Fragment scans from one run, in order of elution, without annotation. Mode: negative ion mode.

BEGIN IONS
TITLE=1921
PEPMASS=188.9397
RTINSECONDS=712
126.9050 999
END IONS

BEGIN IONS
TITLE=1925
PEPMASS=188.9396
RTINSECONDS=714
126.9049 999
END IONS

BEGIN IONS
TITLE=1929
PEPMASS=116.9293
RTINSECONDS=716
100.9262 835
116.9286 999
END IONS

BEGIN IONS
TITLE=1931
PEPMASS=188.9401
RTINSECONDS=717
126.9048 999
188.9406 83
END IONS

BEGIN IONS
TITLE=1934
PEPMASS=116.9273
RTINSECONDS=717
100.9268 999
116.9284 697
END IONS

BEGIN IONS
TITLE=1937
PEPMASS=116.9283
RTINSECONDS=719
116.9287 999
END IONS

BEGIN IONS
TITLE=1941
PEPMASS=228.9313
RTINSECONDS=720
122.9671 526
188.9378 999
END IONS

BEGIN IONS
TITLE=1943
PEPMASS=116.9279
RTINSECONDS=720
100.9247 168
116.9288 999
END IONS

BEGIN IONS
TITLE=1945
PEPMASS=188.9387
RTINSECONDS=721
126.9049 999
188.9403 122
END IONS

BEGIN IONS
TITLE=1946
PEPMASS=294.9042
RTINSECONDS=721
188.9391 999
END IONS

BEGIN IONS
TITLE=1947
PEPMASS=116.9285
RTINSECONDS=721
100.9267 685
116.9279 999
END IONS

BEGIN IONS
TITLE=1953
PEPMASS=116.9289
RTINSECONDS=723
100.9248 647
116.9292 999
END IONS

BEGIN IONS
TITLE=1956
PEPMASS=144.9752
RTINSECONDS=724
144.9564 999
END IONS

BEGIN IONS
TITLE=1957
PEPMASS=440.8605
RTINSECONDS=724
294.9047 827
334.8960 999
335.9029 137
400.8699 172
416.8460 152
END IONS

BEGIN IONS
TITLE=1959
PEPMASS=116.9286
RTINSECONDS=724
100.9242 289
116.9282 999
END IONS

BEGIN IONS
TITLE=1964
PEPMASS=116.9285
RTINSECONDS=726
100.9249 709
116.9288 999
END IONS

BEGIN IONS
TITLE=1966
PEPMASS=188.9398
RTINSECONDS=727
126.9050 999
END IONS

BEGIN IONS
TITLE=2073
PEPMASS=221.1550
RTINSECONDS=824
221.1552 999
END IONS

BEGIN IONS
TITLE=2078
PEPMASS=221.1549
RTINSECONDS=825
182.9243 999
END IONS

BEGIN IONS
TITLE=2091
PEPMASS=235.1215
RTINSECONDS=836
135.0451 578
177.0907 999
235.1255 780
END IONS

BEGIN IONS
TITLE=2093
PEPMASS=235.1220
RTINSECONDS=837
177.0905 714
218.0932 999
218.1183 587
END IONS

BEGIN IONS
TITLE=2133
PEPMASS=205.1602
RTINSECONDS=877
189.1299 61
205.1609 999
END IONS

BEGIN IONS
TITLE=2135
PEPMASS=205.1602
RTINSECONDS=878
205.1598 999
END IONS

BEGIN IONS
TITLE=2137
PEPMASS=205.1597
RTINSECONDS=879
205.1602 999
END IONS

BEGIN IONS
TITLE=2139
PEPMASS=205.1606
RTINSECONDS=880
205.1592 999
END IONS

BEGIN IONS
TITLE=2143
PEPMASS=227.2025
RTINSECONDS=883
227.2026 999
END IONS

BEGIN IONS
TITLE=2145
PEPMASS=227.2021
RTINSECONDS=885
188.9441 237
227.2012 999
END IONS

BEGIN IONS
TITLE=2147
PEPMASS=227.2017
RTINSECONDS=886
188.9407 683
227.2026 999
END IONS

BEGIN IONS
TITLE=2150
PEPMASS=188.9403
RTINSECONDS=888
126.9050 999
141.5868 102
162.9616 113
END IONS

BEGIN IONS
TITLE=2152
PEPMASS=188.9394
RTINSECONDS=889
126.9054 999
END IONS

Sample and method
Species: Asparagopsis taxiformis
Mass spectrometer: Bruker timsTOF
Preparation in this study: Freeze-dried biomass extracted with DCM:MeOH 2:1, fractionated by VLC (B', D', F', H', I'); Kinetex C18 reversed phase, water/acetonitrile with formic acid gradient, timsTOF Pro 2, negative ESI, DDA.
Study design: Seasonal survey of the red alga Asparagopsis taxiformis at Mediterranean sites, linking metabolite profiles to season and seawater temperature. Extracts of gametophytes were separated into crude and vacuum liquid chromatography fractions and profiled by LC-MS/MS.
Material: gametophyte thalli
Extract: crude extract
Time: Winter
Sampling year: 2022
Title: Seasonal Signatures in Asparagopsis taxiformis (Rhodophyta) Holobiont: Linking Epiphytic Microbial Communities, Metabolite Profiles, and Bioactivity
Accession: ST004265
